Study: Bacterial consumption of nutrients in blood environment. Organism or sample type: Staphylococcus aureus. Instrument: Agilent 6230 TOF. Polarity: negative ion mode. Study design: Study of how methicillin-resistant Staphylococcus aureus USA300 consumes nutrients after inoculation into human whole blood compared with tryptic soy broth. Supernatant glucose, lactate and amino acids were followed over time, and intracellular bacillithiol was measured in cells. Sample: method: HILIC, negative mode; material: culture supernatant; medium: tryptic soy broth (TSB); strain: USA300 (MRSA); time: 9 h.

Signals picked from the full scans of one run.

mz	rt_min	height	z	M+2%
169.833	15.48	1.3e4	-	-
357.023	15.49	6.6e3	-	-
314.925	15.49	5.8e3	-	-
173.829	15.49	5.7e3	-	-
136.862	15.51	1.2e4	-	-
164.941	15.61	1.6e4	-	-
357.029	15.61	7.6e3	-	-
286.026	15.63	7.7e3	-	-
174.959	15.63	5.7e3	-	-
129.975	15.64	2.0e4	-	-
218.960	15.64	1.4e4	-	-
103.975	15.64	9.6e3	-	-
137.004	15.66	5.7e3	-	-
90.136	15.68	1.2e4	-	-
63.985	15.68	9.8e3	-	-
153.973	15.68	8.3e3	-	-
374.068	15.68	6.4e3	-	-
298.895	15.68	5.9e3	-	-
174.957	15.69	6.3e3	-	-
296.898	15.71	1.0e4	-	-
235.032	15.73	6.9e3	-	-
137.007	15.73	6.4e3	-	-
222.890	15.74	6.5e3	-	-
154.897	15.79	8.2e3	-	-
212.962	15.79	6.6e3	-	-
274.948	15.81	1.7e4	-	-
164.939	15.86	1.4e4	-	-
292.939	15.88	5.4e3	-	-
192.938	15.89	8.9e3	-	-
357.021	15.89	6.8e3	-	-
346.896	15.89	5.6e3	-	-
112.937	15.91	1.4e4	-	-
296.905	15.93	1.1e4	-	-
111.870	15.93	8.6e3	-	-
358.927	15.94	1.4e4	-	-
374.920	15.94	9.7e3	-	-
265.853	15.96	6.2e3	-	-
280.832	15.96	6.1e3	-	-
90.140	15.98	1.1e4	-	-
342.932	15.99	6.2e3	-	-
